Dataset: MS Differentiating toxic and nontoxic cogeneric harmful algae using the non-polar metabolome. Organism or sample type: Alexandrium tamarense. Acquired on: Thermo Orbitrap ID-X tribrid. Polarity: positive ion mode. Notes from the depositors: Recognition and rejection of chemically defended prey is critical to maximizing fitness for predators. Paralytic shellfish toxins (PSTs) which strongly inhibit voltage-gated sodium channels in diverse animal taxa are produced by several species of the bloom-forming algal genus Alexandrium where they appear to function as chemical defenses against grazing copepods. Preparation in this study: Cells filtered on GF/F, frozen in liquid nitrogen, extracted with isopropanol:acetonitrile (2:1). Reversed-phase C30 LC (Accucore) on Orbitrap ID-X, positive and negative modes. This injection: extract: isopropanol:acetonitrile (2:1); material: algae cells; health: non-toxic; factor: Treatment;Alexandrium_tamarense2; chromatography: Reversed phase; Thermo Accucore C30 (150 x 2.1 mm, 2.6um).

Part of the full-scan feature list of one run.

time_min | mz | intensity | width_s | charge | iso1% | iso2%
3.13 | 670.468 | 2.3e6 | 4 | 1 | 44 | -
3.13 | 622.423 | 2.1e6 | 3 | 1 | 45 | 33
3.13 | 333.242 | 1.0e6 | 4 | - | - | -
3.13 | 841.557 | 1.0e6 | 3 | 1 | 48 | -
3.13 | 627.462 | 7.6e5 | 7 | 1 | 50 | -
3.13 | 614.499 | 7.4e5 | 6 | 1 | 39 | -
3.13 | 898.640 | 6.9e5 | 4 | 1 | 71 | -
3.13 | 672.520 | 6.4e5 | 9 | 1 | 30 | -
3.14 | 635.467 | 2.1e6 | 4 | 1 | 47 | -
3.14 | 860.625 | 1.4e6 | 7 | 1 | 51 | -
3.14 | 696.520 | 1.2e6 | 4 | - | - | -
3.14 | 840.543 | 1.2e6 | 4 | 1 | 63 | -
3.14 | 740.546 | 1.2e6 | 4 | 1 | 43 | -
3.14 | 774.609 | 1.1e6 | 4 | 1 | 54 | -
3.14 | 1439.022 | 9.2e5 | 3 | 1 | 103 | 58
3.14 | 764.546 | 8.7e5 | 4 | 1 | 41 | -
3.14 | 754.562 | 6.3e5 | 2 | - | - | -
3.14 | 852.575 | 6.3e5 | 5 | - | - | -
3.15 | 826.546 | 2.3e6 | 3 | 1 | 47 | -
3.15 | 841.579 | 1.4e6 | 7 | - | - | -
3.15 | 808.573 | 9.3e5 | 5 | 1 | 43 | -
3.15 | 832.524 | 6.2e5 | 3 | - | - | -
3.15 | 610.447 | 3.9e6 | 4 | 1 | 49 | 10
3.15 | 1579.021 | 1.3e6 | 3 | 1 | 60 | 53
3.15 | 760.513 | 9.3e5 | 4 | 1 | 58 | -
3.15 | 845.633 | 8.6e5 | 6 | 1 | 42 | -
3.15 | 818.614 | 7.2e5 | 3 | 1 | 41 | -
3.15 | 1004.631 | 6.2e5 | 3 | 1 | 44 | -
3.16 | 686.557 | 4.2e6 | 4 | 1 | 38 | 9
3.16 | 832.593 | 3.8e6 | 6 | 1 | 55 | 15
3.16 | 876.656 | 1.8e6 | 4 | 1 | 67 | -
3.16 | 582.546 | 9.4e5 | 9 | - | - | -
3.16 | 1028.631 | 7.9e5 | 4 | 1 | 92 | -
3.16 | 634.504 | 6.6e5 | 3 | 1 | 41 | -
3.16 | 649.458 | 6.3e5 | 4 | - | - | -
3.17 | 605.420 | 3.3e6 | 3 | 1 | 36 | -
3.17 | 587.410 | 2.5e6 | 3 | 1 | 42 | -
3.17 | 598.447 | 1.5e6 | 3 | 1 | 37 | -
3.17 | 331.227 | 1.5e6 | 3 | 1 | 23 | -
3.17 | 616.515 | 1.4e6 | 3 | 1 | 36 | -
3.17 | 714.531 | 1.1e6 | 4 | 1 | 45 | -
3.17 | 778.583 | 1.0e6 | 3 | - | - | -
3.17 | 930.645 | 9.5e5 | 6 | 1 | 62 | -
3.17 | 1386.921 | 9.1e5 | 3 | 1 | 93 | 40
3.17 | 730.583 | 8.9e5 | 4 | 1 | 62 | -
3.17 | 810.540 | 8.4e5 | 4 | 1 | 32 | -
3.17 | 843.502 | 8.3e5 | 3 | 1 | 45 | -
3.17 | 928.599 | 6.4e5 | 4 | - | - | -
3.18 | 870.588 | 3.0e6 | 5 | 1 | 63 | 22
3.18 | 906.538 | 2.1e6 | 3 | 1 | 73 | 25
3.18 | 844.630 | 1.6e6 | 5 | - | - | -
3.18 | 787.464 | 1.4e6 | 4 | 1 | 56 | -
3.18 | 1231.815 | 6.4e5 | 3 | 1 | 111 | -
3.19 | 888.635 | 4.6e6 | 3 | 1 | 61 | 21
3.19 | 664.536 | 2.3e6 | 3 | 1 | 34 | 40
3.19 | 638.499 | 2.0e6 | 4 | 1 | 37 | -
3.19 | 624.483 | 1.5e6 | 6 | 1 | 47 | -
3.19 | 812.604 | 1.3e6 | 6 | 1 | 58 | -
3.19 | 611.467 | 1.2e6 | 3 | 1 | 44 | -
3.19 | 620.489 | 1.1e6 | 6 | - | - | -
3.19 | 797.556 | 8.3e5 | 3 | 1 | 50 | 95
3.19 | 694.562 | 7.5e5 | 4 | 1 | 42 | 26
3.19 | 976.664 | 6.5e5 | 6 | - | - | -
3.20 | 814.583 | 3.0e6 | 4 | 1 | 55 | -
3.20 | 818.578 | 1.5e6 | 3 | 1 | 57 | -
3.20 | 642.473 | 1.1e6 | 9 | - | - | -
3.20 | 622.504 | 8.9e5 | 7 | 1 | 43 | -
3.20 | 848.604 | 8.2e5 | 3 | - | - | -
3.20 | 652.515 | 7.5e5 | 4 | 1 | 42 | -
3.20 | 977.668 | 6.6e5 | 3 | 1 | 35 | -
3.21 | 738.516 | 1.0e6 | 3 | 1 | 56 | -
3.21 | 1563.060 | 6.4e5 | 2 | - | - | -
3.22 | 1021.592 | 1.1e6 | 4 | 1 | 75 | -
3.22 | 770.557 | 1.1e6 | 8 | - | - | -
3.22 | 954.615 | 9.2e5 | 4 | - | - | -
3.23 | 728.567 | 2.9e6 | 4 | 1 | 48 | 13
3.24 | 879.978 | 6.8e5 | 3 | - | - | -
3.24 | 865.321 | 6.4e5 | 3 | - | - | -
3.25 | 1744.200 | 2.5e6 | 3 | 1 | 155 | 86
3.25 | 856.558 | 1.6e6 | 4 | 1 | 43 | 14
3.26 | 838.619 | 1.3e6 | 2 | 1 | 51 | -
3.26 | 784.557 | 9.0e5 | 3 | 1 | 55 | -
3.26 | 788.604 | 2.7e6 | 3 | 1 | 46 | -
3.26 | 173.448 | 1.2e6 | 8 | - | - | -
3.26 | 904.599 | 8.8e5 | 4 | - | - | -
3.27 | 810.528 | 1.7e6 | 4 | 1 | 34 | -
3.27 | 1644.169 | 1.5e6 | 3 | 1 | 139 | 56
3.27 | 710.497 | 7.6e5 | 2 | - | - | -
3.29 | 674.520 | 3.1e6 | 4 | 1 | 51 | 10
3.29 | 673.544 | 2.9e6 | 2 | 1 | 33 | -
3.29 | 1544.137 | 2.7e6 | 3 | 1 | 94 | 51
3.29 | 368.389 | 2.1e6 | 3 | 1 | 32 | -
3.29 | 858.540 | 1.8e6 | 4 | 1 | 46 | 16
3.29 | 297.279 | 1.1e6 | 4 | - | - | -
3.29 | 716.546 | 1.0e6 | 7 | 1 | 42 | -
3.29 | 868.672 | 7.5e5 | 4 | - | - | -
3.30 | 612.462 | 2.8e6 | 4 | 1 | 44 | -
3.30 | 1425.007 | 2.6e6 | 4 | 1 | 95 | 55
3.30 | 746.557 | 1.8e6 | 6 | 1 | 69 | 17
3.30 | 620.510 | 1.4e6 | 4 | 1 | 32 | -
3.31 | 1400.983 | 1.2e6 | 3 | 1 | 87 | 68
3.31 | 653.441 | 1.1e6 | 4 | 1 | 45 | -
3.31 | 173.449 | 8.3e5 | 2 | - | - | -
3.32 | 589.425 | 2.0e6 | 3 | 1 | 40 | -
3.32 | 845.518 | 1.9e6 | 4 | 1 | 55 | 21
3.32 | 698.499 | 1.5e6 | 4 | 1 | 50 | -
3.32 | 884.672 | 1.2e6 | 4 | 1 | 53 | -
3.32 | 600.462 | 1.1e6 | 4 | 1 | 32 | -
3.32 | 754.562 | 1.1e6 | 3 | 1 | 40 | -
3.32 | 808.524 | 9.6e5 | 3 | 1 | 75 | -
3.33 | 716.567 | 4.3e6 | 3 | 1 | 38 | 7
3.33 | 607.436 | 3.7e6 | 4 | 1 | 39 | 14
3.33 | 740.546 | 3.4e6 | 4 | 1 | 44 | 11
3.33 | 804.599 | 1.7e6 | 3 | 1 | 47 | -
3.33 | 465.514 | 1.6e6 | 7 | 1 | 33 | -
3.33 | 333.242 | 1.6e6 | 4 | 1 | 27 | -
3.33 | 574.447 | 1.6e6 | 4 | 1 | 45 | -
3.33 | 642.473 | 9.1e5 | 3 | 1 | 46 | -
3.33 | 636.520 | 9.0e5 | 3 | - | - | -
3.33 | 645.392 | 8.4e5 | 3 | - | - | -
3.34 | 652.494 | 5.1e6 | 3 | 1 | 44 | 9
3.34 | 736.513 | 3.5e6 | 3 | 1 | 45 | -
3.34 | 1235.847 | 1.0e6 | 3 | 1 | 83 | 54
3.35 | 640.515 | 4.0e6 | 4 | 1 | 44 | 9
3.35 | 740.531 | 1.8e6 | 4 | 1 | 56 | -
3.35 | 762.531 | 1.1e6 | 6 | 1 | 43 | -
3.35 | 636.462 | 1.0e6 | 4 | 1 | 48 | -
3.35 | 664.515 | 8.3e5 | 8 | 1 | 55 | -
3.35 | 547.472 | 6.8e5 | 4 | 1 | 39 | -
3.35 | 823.568 | 6.3e5 | 4 | 1 | 66 | -
3.36 | 816.562 | 4.8e6 | 4 | 1 | 53 | 13
3.36 | 645.470 | 1.6e6 | 3 | 1 | 36 | -
3.36 | 447.347 | 1.3e6 | 6 | 1 | 31 | -
3.36 | 768.635 | 1.0e6 | 5 | - | - | -
3.36 | 738.531 | 7.2e5 | 3 | - | - | -
3.37 | 903.667 | 3.5e6 | 4 | 1 | 71 | 22
3.37 | 684.541 | 1.6e6 | 6 | 1 | 56 | -
3.37 | 668.546 | 1.3e6 | 4 | 1 | 54 | -
3.37 | 821.518 | 1.0e6 | 3 | 1 | 53 | -
3.37 | 492.405 | 7.9e5 | 10 | 1 | 33 | -
3.37 | 590.445 | 2.0e6 | 4 | 1 | 37 | -
3.37 | 824.646 | 1.5e6 | 4 | 1 | 45 | 18
3.37 | 712.572 | 1.2e6 | 6 | 1 | 47 | -
3.37 | 652.551 | 7.4e5 | 7 | - | - | -
3.37 | 689.496 | 6.4e5 | 6 | 1 | 49 | -
3.38 | 754.619 | 1.4e6 | 5 | 1 | 61 | -
3.38 | 624.520 | 1.1e6 | 8 | 1 | 42 | -
3.38 | 814.583 | 7.4e5 | 6 | 1 | 61 | -
3.39 | 471.508 | 6.4e5 | 5 | - | - | -
3.40 | 442.473 | 2.3e6 | 5 | 1 | 28 | -
3.40 | 865.579 | 2.2e6 | 4 | - | - | -
3.40 | 441.453 | 1.6e6 | 5 | 1 | 32 | -
3.40 | 880.928 | 1.1e6 | 4 | 1 | 65 | 24
3.41 | 419.397 | 2.7e6 | 4 | 1 | 25 | -
3.41 | 815.805 | 1.9e6 | 3 | 1 | 58 | 20
3.41 | 843.755 | 1.4e6 | 4 | 1 | 49 | 18
3.41 | 799.591 | 1.2e6 | 14 | - | - | -
3.41 | 589.483 | 9.8e5 | 8 | 1 | 48 | -
3.42 | 859.539 | 1.7e6 | 3 | 1 | 43 | 14
3.42 | 748.572 | 1.6e6 | 6 | 1 | 41 | 14
3.42 | 470.504 | 1.5e6 | 4 | - | - | -
3.42 | 629.475 | 1.1e6 | 7 | 1 | 44 | -
3.42 | 698.536 | 9.5e5 | 8 | - | - | -
3.42 | 1212.213 | 7.9e5 | 3 | 1 | 67 | 37
3.42 | 703.491 | 7.0e5 | 6 | 1 | 35 | -
3.43 | 787.693 | 1.1e6 | 6 | 1 | 53 | -
3.43 | 746.536 | 8.3e5 | 7 | 1 | 48 | -
3.43 | 863.599 | 6.6e5 | 4 | 1 | 42 | -
3.44 | 616.461 | 2.1e6 | 4 | 1 | 39 | -
3.44 | 843.646 | 9.4e5 | 4 | 1 | 52 | 16
3.45 | 576.483 | 1.0e6 | 4 | 1 | 31 | -
3.45 | 628.551 | 8.3e5 | 4 | - | - | -
3.45 | 550.447 | 7.1e5 | 4 | 1 | 32 | -
3.45 | 496.509 | 6.3e5 | 6 | - | - | -
3.45 | 889.511 | 6.3e5 | 4 | 1 | 56 | -
3.46 | 780.620 | 2.1e6 | 4 | 1 | 39 | 11
3.46 | 650.535 | 1.0e6 | 8 | 1 | 41 | -
3.46 | 1256.736 | 7.2e5 | 5 | 1 | 67 | -
3.46 | 871.533 | 7.1e5 | 3 | 1 | 68 | -
3.46 | 627.460 | 6.4e5 | 4 | 1 | 36 | -
3.47 | 631.433 | 2.6e6 | 4 | 1 | 46 | 11
3.47 | 760.573 | 1.7e6 | 4 | 1 | 48 | 36
3.47 | 842.578 | 9.8e5 | 3 | 1 | 58 | -
3.47 | 603.460 | 8.6e5 | 4 | 1 | 34 | -
3.47 | 642.473 | 7.3e5 | 4 | 1 | 42 | -
3.47 | 547.472 | 6.6e5 | 5 | - | - | -
3.47 | 1006.863 | 6.4e5 | 3 | - | - | -
3.47 | 600.520 | 6.2e5 | 4 | 1 | 43 | -
3.48 | 654.509 | 4.0e6 | 3 | 1 | 40 | 9
3.48 | 853.579 | 3.1e6 | 3 | - | - | -
3.48 | 609.451 | 2.5e6 | 3 | 1 | 35 | 15
3.48 | 605.478 | 2.0e6 | 5 | 1 | 39 | -
3.48 | 698.557 | 1.4e6 | 4 | 1 | 43 | -
3.48 | 591.441 | 8.2e5 | 3 | 1 | 48 | -
3.48 | 780.599 | 6.9e5 | 6 | 1 | 50 | -
3.48 | 333.242 | 6.8e5 | 4 | - | - | -
3.48 | 668.583 | 6.3e5 | 6 | 1 | 41 | -
3.48 | 566.551 | 6.2e5 | 4 | 1 | 38 | -
3.48 | 581.478 | 1.9e6 | 4 | 1 | 35 | -
3.48 | 655.433 | 1.8e6 | 4 | 1 | 51 | -
